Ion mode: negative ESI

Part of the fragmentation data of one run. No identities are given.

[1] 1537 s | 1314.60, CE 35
1266.30   0.993; 1267.36   0.673; 1268.32   1.000

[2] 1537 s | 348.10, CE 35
207.02   0.882; 208.12   0.040; 278.91   0.079; 281.02   0.020; 290.88   0.392; 303.98   1.000; 305.11   0.072

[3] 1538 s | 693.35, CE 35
365.29   0.035; 407.36   0.039; 529.25   1.000; 530.24   0.310; 531.25   0.041; 571.27   0.264; 572.26   0.102; 583.38   0.026; 584.29   0.021; 599.42   0.040

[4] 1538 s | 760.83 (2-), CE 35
714.30   0.051; 714.95   0.307; 737.58   1.000

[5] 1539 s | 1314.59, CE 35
1266.30   0.890; 1267.51   0.788; 1268.43   1.000

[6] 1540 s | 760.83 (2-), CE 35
714.67   0.335; 715.36   0.120; 737.10   0.114; 737.71   1.000

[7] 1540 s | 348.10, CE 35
206.98   1.000; 208.08   0.047; 278.89   0.089; 280.88   0.033; 290.89   0.403; 304.06   0.997; 305.04   0.069

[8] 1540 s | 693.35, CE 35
365.16   0.029; 407.23   0.052; 529.25   1.000; 530.21   0.285; 531.25   0.055; 571.25   0.203; 572.28   0.064; 583.31   0.028; 584.30   0.022; 592.24   0.024; 599.36   0.048

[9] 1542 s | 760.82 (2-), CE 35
714.67   0.335; 715.31   0.063; 736.95   0.051; 737.58   1.000

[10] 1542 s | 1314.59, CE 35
1266.29   0.498; 1267.50   0.517; 1268.45   1.000

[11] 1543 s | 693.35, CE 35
365.40   0.023; 407.29   0.058; 408.19   0.022; 529.25   1.000; 530.21   0.323; 531.35   0.043; 555.22   0.022; 571.24   0.248; 572.34   0.089; 583.35   0.042; 592.09   0.029; 599.36   0.043; 675.15   0.028

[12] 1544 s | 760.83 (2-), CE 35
714.77   0.374; 737.58   1.000

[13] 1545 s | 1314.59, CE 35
1266.33   0.174; 1267.55   0.177; 1268.33   1.000

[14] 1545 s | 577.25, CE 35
179.02   0.239; 221.01   0.098; 250.69   0.057; 280.82   0.035; 304.82   0.033; 322.90   0.055; 340.81   1.000; 341.91   0.087; 350.54   0.045; 465.04   0.045; 508.77   0.073; 530.93   0.112; 531.92   0.064; 532.93   0.034

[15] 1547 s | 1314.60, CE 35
1266.36   0.057; 1268.25   1.000

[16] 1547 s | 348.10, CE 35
207.03   1.000; 208.09   0.049; 278.92   0.074; 280.99   0.028; 290.94   0.398; 302.78   0.025; 304.03   0.984; 305.10   0.089

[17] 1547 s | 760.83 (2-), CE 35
712.94   0.023; 714.91   0.412; 737.58   1.000

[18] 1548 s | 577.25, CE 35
178.90   0.285; 221.05   0.100; 250.54   0.074; 280.89   0.031; 323.01   0.077; 340.80   1.000; 341.77   0.074; 356.97   0.022; 507.80   0.024; 508.97   0.044; 518.99   0.021; 529.58   0.025; 530.81   0.106; 531.76   0.031

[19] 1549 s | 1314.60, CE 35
1266.27   0.025; 1267.85   0.147; 1268.47   1.000

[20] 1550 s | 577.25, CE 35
178.93   0.208; 221.09   0.134; 250.82   0.067; 281.06   0.030; 323.02   0.076; 340.82   1.000; 341.90   0.081; 349.97   0.027; 507.84   0.036; 508.65   0.031; 520.97   0.031; 529.98   0.043; 530.81   0.030; 531.65   0.055

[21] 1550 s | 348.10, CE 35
206.96   1.000; 208.01   0.054; 278.96   0.072; 280.18   0.024; 280.94   0.025; 290.85   0.469; 291.84   0.020; 303.99   0.936; 305.13   0.079

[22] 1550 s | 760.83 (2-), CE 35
712.76   0.033; 713.69   0.038; 714.85   0.356; 737.63   1.000; 741.74   0.024

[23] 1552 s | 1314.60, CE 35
1268.27   1.000

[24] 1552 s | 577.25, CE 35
178.99   0.219; 221.01   0.079; 250.80   0.077; 280.85   0.026; 322.93   0.062; 340.94   1.000; 342.03   0.054; 507.31   0.027; 508.75   0.065; 530.04   0.023; 530.92   0.064; 531.83   0.058; 533.08   0.021

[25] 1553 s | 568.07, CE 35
206.99   0.207; 218.92   0.085; 304.14   0.188; 324.91   0.067; 347.85   1.000; 403.36   0.069; 404.20   0.090; 432.78   0.064; 500.83   0.065; 508.90   0.070; 510.52   0.056; 521.11   0.619; 522.10   0.309; 522.91   0.065

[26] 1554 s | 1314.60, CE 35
1268.24   1.000

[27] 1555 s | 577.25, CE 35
178.92   0.154; 220.95   0.052; 250.57   0.067; 280.75   0.033; 322.98   0.106; 340.79   1.000; 341.85   0.120; 507.89   0.046; 508.85   0.044; 517.18   0.037; 529.67   0.063; 530.73   0.097; 531.85   0.099; 533.02   0.054

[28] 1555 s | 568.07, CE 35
206.98   0.224; 218.81   0.061; 304.08   0.158; 347.90   1.000; 348.93   0.066; 403.07   0.041; 404.91   0.045; 498.65   0.067; 499.78   0.044; 500.67   0.086; 520.04   0.060; 521.21   0.637; 522.14   0.292; 524.06   0.040

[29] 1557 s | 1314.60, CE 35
1268.29   1.000

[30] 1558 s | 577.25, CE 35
178.93   0.183; 221.01   0.047; 280.76   0.053; 323.07   0.065; 340.93   1.000; 341.94   0.043; 453.19   0.038; 508.72   0.045; 509.89   0.061; 529.82   0.070; 531.05   0.116; 531.90   0.127; 532.85   0.060; 558.78   0.053

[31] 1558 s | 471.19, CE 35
161.00   0.172; 220.90   0.854; 306.11   1.000; 307.14   0.149; 380.09   0.195; 401.96   0.135; 402.78   0.440; 403.73   0.102; 412.70   0.209; 425.02   0.440; 425.77   0.543; 426.70   0.328; 427.79   0.110; 453.17   0.219

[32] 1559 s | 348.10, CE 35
207.00   0.893; 208.01   0.042; 278.92   0.069; 280.93   0.030; 290.86   0.361; 304.05   1.000; 304.98   0.076

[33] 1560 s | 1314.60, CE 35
1268.25   1.000

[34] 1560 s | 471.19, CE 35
160.95   0.168; 220.82   1.000; 305.08   0.052; 306.21   0.229; 322.96   0.073; 401.88   0.084; 402.90   0.121; 403.95   0.099; 423.88   0.202; 424.83   0.414; 425.86   0.145; 426.95   0.283; 432.83   0.053; 437.97   0.065

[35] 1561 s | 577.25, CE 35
178.93   0.153; 221.24   0.053; 250.59   0.062; 305.15   0.051; 323.03   0.101; 340.90   1.000; 342.01   0.072; 349.78   0.063; 440.11   0.059; 517.95   0.066; 518.87   0.052; 530.04   0.272; 530.93   0.278; 531.92   0.170

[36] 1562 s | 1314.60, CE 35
1268.35   1.000

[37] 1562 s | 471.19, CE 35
161.05   0.158; 220.87   1.000; 229.05   0.094; 306.14   0.253; 380.09   0.089; 385.88   0.080; 401.77   0.123; 402.85   0.230; 411.80   0.058; 424.33   0.101; 425.11   0.377; 426.01   0.181; 426.81   0.206; 452.28   0.111

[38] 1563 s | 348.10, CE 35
206.98   1.000; 208.11   0.064; 278.95   0.054; 280.96   0.022; 290.85   0.382; 304.00   0.938; 305.09   0.087

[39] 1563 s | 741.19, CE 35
255.20   0.104; 271.07   0.186; 272.12   0.053; 299.92   1.000; 300.92   0.572; 302.01   0.054; 324.91   0.055; 343.07   0.128; 474.99   0.215; 591.17   0.345; 592.16   0.096; 609.05   0.906; 610.05   0.241; 723.11   0.084

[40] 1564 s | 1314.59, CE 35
1268.32   1.000

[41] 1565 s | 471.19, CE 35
160.94   0.189; 220.79   1.000; 306.18   0.099; 380.33   0.092; 390.87   0.075; 402.09   0.119; 402.75   0.214; 403.96   0.106; 412.88   0.088; 423.91   0.185; 424.83   0.339; 426.22   0.297; 427.02   0.085; 439.90   0.095

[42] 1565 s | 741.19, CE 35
254.98   0.068; 271.06   0.264; 298.98   0.079; 300.02   1.000; 300.98   0.534; 343.13   0.153; 475.05   0.253; 573.01   0.063; 591.10   0.398; 592.09   0.110; 609.09   0.824; 610.20   0.212; 697.20   0.075; 723.01   0.129

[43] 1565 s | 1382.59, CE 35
1268.34   0.068; 1290.24   0.076; 1336.12   1.000

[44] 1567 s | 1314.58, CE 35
1268.31   1.000

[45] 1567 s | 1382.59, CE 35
1268.29   0.063; 1290.32   0.073; 1336.14   1.000

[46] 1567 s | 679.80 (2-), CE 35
515.95   0.021; 632.53   0.021; 656.65   1.000; 657.69   0.042; 658.70   0.032; 659.71   0.024; 1136.21   0.022; 1268.31   0.422; 1269.47   0.180; 1313.99   0.150; 1315.14   0.037

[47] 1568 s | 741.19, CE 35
255.01   0.121; 271.13   0.216; 299.96   0.875; 300.98   0.652; 302.04   0.082; 343.04   0.172; 475.03   0.230; 591.07   0.556; 592.18   0.095; 609.05   1.000; 610.00   0.249; 693.57   0.098; 697.29   0.061; 723.15   0.112

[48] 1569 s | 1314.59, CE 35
1268.34   1.000

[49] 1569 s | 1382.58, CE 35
1268.34   0.059; 1290.31   0.068; 1336.11   1.000

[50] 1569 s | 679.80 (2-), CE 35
516.10   0.041; 656.48   1.000; 657.12   0.209; 658.14   0.051; 658.91   0.025; 659.70   0.025; 660.72   0.032; 662.07   0.022; 1106.38   0.037; 1136.40   0.038; 1268.31   0.550; 1269.48   0.262; 1313.96   0.148; 1315.05   0.074

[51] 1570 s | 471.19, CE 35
161.03   0.200; 220.96   1.000; 263.02   0.057; 277.12   0.105; 389.15   0.075; 401.93   0.136; 403.00   0.195; 403.70   0.115; 414.86   0.099; 423.80   0.176; 424.79   0.670; 425.93   0.280; 426.92   0.141; 438.00   0.099

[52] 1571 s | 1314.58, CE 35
1268.34   1.000

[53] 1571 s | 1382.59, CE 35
1268.35   0.067; 1290.44   0.058; 1336.16   1.000

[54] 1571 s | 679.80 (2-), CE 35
516.03   0.026; 656.67   1.000; 657.92   0.056; 658.92   0.048; 661.91   0.032; 1268.37   0.424; 1269.41   0.185; 1314.13   0.129; 1315.26   0.051

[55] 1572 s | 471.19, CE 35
161.00   0.258; 220.79   1.000; 248.16   0.091; 277.16   0.113; 282.95   0.097; 306.16   0.180; 385.33   0.128; 401.78   0.095; 402.82   0.200; 412.81   0.188; 424.06   0.152; 425.12   0.557; 426.14   0.227; 427.04   0.263

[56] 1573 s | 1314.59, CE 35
1268.30   1.000

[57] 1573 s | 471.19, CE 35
161.00   0.128; 220.87   1.000; 277.22   0.067; 306.07   0.096; 379.91   0.094; 401.79   0.139; 402.64   0.094; 412.88   0.107; 424.18   0.158; 424.87   0.425; 426.11   0.121; 427.07   0.195; 428.01   0.060; 453.07   0.121

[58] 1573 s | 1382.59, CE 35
1268.31   0.074; 1290.24   0.055; 1335.62   0.094; 1336.28   1.000

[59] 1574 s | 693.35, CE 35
365.20   0.029; 407.24   0.058; 529.26   1.000; 530.27   0.328; 531.39   0.029; 571.27   0.220; 572.25   0.086; 583.28   0.036

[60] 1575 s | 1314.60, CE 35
1268.33   1.000
